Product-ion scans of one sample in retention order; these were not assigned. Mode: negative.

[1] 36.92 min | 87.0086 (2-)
50.1077=140 59.6630=120 69.5012=147 70.0413=132 73.3228=135 75.6827=150
79.5387=134 87.0086=999 91.6330=326 96.5346=151

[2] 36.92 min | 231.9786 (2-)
59.0133=999 60.0166=24 187.9887=62

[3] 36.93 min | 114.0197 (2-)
52.0185=82 67.9597=39 72.0088=77 72.9928=243 79.5783=39 96.0091=999
114.0197=334 118.8448=39 122.5380=40 125.3835=44

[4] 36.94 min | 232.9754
59.0133=999 188.9858=61

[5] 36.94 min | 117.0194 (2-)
59.0133=21 73.0292=999 99.0088=93 117.0194=265

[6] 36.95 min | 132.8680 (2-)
71.0135=324 72.9928=60 89.0243=62 115.0038=736 132.8680=999

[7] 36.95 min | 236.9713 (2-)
59.0133=999 133.9682=76 177.9583=88 194.9818=118

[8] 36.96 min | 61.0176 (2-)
59.4947=6 61.0176=999

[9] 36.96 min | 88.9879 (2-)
51.0134=46 54.3066=47 59.0133=999 60.9926=544 71.0135=56 71.5243=50
78.9650=42 79.5900=51 84.9508=47 88.9880=409

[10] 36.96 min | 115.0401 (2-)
59.0133=191 65.3731=24 69.0342=30 71.0135=222 71.0499=999 87.0567=25
91.6333=37 97.0295=196 105.2049=25 115.0402=597

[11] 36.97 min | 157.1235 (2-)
57.0339=21 59.0132=69 75.0084=39 97.0659=95 112.9226=25 113.0607=36
113.0971=109 114.9888=33 139.0766=104 157.1235=999

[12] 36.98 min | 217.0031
59.0133=999 174.9927=427 217.0032=78

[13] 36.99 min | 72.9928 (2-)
50.3113=6 53.6961=7 72.9928=999 74.8535=6 81.1798=8

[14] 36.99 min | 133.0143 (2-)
59.0132=32 71.0135=473 72.9928=91 89.0243=69 115.0038=999 133.0144=445

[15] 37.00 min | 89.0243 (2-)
57.5612=23 59.0133=597 60.9926=304 61.2950=26 74.8683=23 74.9180=23
75.0538=25 82.0408=23 89.0243=999 93.9034=28

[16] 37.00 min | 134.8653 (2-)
54.1014=6 76.9697=23 91.0553=8 91.6322=12 91.6345=7 94.9808=7
107.0504=8 117.0081=6 127.8273=6 134.8655=999

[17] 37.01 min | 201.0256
59.0133=999 125.0974=200 157.0357=84 201.0257=66

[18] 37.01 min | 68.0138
50.0030=552 65.9981=28 68.0138=999

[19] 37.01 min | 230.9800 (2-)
59.0133=999 72.9926=28 186.9902=58

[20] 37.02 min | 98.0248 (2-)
69.8262=8 79.3209=6 79.4526=6 83.7638=6 84.1222=7 88.4553=8
88.9975=7 95.5787=7 98.0248=999 115.3216=7

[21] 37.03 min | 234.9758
59.0133=999 131.9728=85 175.9627=58

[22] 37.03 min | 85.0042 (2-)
57.9929=102 73.0287=13 79.1375=15 79.2401=14 85.0042=999 89.2397=14
93.2403=14 98.1876=14 99.0888=14 103.2597=16

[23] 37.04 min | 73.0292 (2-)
51.5258=9 52.2050=11 58.4686=9 62.6205=8 63.5991=9 64.8230=11
73.0292=999 76.6791=9 84.0166=10 84.9401=9

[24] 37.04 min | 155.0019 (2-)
59.0132=999 70.3099=199 72.9928=197 74.8077=215 100.9135=186 101.4922=207
113.0610=237 118.8963=212 123.3799=192 172.9581=401

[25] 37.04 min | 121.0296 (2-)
51.1367=13 56.1289=14 58.9637=12 60.6886=14 87.3222=15 87.5297=18
93.0346=23 119.1740=16 121.0296=999

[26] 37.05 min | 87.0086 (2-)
59.8466=101 64.9846=105 72.1536=110 73.1596=103 78.0035=99 82.2176=101
84.0547=104 87.0085=999 91.6329=351 97.5540=111

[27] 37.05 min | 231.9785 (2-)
59.0133=999 187.9891=69

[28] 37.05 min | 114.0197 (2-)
52.0186=171 72.0088=92 72.9927=210 82.6853=39 89.5892=42 96.0091=999
98.8185=38 108.9402=39 114.0197=250 116.4573=38

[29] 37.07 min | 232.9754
59.0133=999 188.9858=57

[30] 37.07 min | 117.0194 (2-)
73.0292=999 99.0088=91 117.0194=246

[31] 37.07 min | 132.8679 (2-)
59.0133=28 71.0135=335 72.9928=68 89.0244=59 115.0038=749 132.8680=999

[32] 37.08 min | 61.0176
60.9881=77 60.9926=44 61.0176=999

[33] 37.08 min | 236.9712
59.0133=999 133.9683=103 177.9580=58 194.9818=108

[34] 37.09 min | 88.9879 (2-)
53.5306=42 59.0133=999 60.9926=367 63.3291=37 67.6344=39 71.3698=38
74.6904=46 80.1157=39 81.3279=39 88.9879=172

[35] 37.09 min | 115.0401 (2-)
59.0133=178 69.0343=31 71.0135=100 71.0499=999 73.0290=28 73.0405=25
91.6333=28 97.0295=101 100.4046=24 115.0402=571

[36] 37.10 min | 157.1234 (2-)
59.0132=67 75.0084=72 97.0659=80 111.0815=18 112.9226=28 113.0608=59
113.0974=58 114.9889=20 139.0766=76 157.1235=999

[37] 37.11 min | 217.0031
59.0133=999 174.9927=442 217.0033=90

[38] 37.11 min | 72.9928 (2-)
50.1195=6 51.8665=7 55.5264=7 68.5551=8 72.9928=999 77.7109=8
86.2921=7 89.0282=9

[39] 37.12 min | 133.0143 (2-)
71.0135=415 72.9928=95 89.0243=79 115.0038=999 133.0144=429

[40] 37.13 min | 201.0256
59.0133=999 125.0973=256 139.1130=26 157.0359=76 159.0150=28 201.0258=76

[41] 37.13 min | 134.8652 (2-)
75.4495=6 76.9698=8 80.0289=5 91.0551=8 91.6325=5 94.9804=6
107.0506=7 117.0083=6 134.8655=999

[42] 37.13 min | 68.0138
50.0030=557 68.0138=999

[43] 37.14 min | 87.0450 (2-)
55.0951=42 56.7962=40 59.6331=43 64.7482=47 65.1685=39 79.0261=43
79.0285=47 87.0450=999 95.7791=44 96.1193=42

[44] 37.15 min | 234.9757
59.0133=999 131.9728=89 175.9626=73

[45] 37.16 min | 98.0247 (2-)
61.9894=8 67.1621=8 68.3352=8 74.7286=9 80.2005=9 89.7458=9
91.6336=9 95.2709=8 98.0248=999 107.5093=9

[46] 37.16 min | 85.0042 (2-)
50.7419=12 52.4844=12 57.9929=94 60.4667=11 65.6928=12 67.1558=12
76.7489=12 85.0042=999 90.3517=13 96.8576=15

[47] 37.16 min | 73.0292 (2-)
61.8619=9 64.4864=9 68.4379=9 68.6317=10 69.7528=9 71.4095=10
73.0292=999 78.1468=9 86.4829=11 88.3186=11

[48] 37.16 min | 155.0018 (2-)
59.0132=378 100.1674=213 101.0747=216 109.6722=255 109.9813=241 118.5081=266
130.5737=230 139.8921=460 164.5439=235 172.9582=999

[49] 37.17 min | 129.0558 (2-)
57.0340=387 59.0133=538 81.6133=33 83.0500=151 85.0294=55 85.0657=292
103.0766=35 111.0452=310 123.3065=33 129.0559=999

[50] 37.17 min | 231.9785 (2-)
59.0133=999 187.9886=50

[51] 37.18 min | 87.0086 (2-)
51.9383=84 54.0465=88 55.9283=99 62.5992=82 62.8886=94 68.9466=92
87.0086=999 102.4120=99

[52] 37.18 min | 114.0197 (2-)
52.0186=56 64.6826=66 71.8602=61 72.0086=130 72.9927=222 96.0091=999
97.6010=53 98.0579=59 114.0196=324 120.8092=57

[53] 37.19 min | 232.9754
59.0133=999 188.9858=58

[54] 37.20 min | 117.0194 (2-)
59.0133=27 73.0292=999 99.0088=95 117.0195=269

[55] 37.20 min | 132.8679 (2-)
59.0132=28 71.0135=335 72.9928=82 76.9697=19 89.0243=81 115.0038=837
132.8680=999

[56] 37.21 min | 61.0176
60.9881=80 60.9926=39 61.0176=999

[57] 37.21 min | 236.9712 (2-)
59.0133=999 133.9683=97 176.9711=25 177.9581=80 194.9819=98

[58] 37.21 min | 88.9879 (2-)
56.1129=40 59.0133=999 60.9926=385 76.4571=41 81.1786=40 87.2083=42
88.9879=253 96.9405=46 100.3047=41 106.2626=63

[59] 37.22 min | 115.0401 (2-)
59.0133=162 71.0135=111 71.0499=999 73.0404=35 81.9815=26 91.6329=41
95.8686=27 97.0296=120 115.0402=495 133.3958=26

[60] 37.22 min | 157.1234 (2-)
59.0133=21 68.8765=18 75.0084=40 97.0658=120 111.0813=19 112.9226=42
113.0971=43 117.6676=17 139.0766=41 157.1236=999

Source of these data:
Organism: Mus musculus
Acquired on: Thermo Exactive Plus Orbitrap
Genotype: wild type
Material: bone marrow-derived macrophages
Method: HILIC, negative mode
Treatment: medium control (no LPS, complete medium)
Time: 9 h
Sample: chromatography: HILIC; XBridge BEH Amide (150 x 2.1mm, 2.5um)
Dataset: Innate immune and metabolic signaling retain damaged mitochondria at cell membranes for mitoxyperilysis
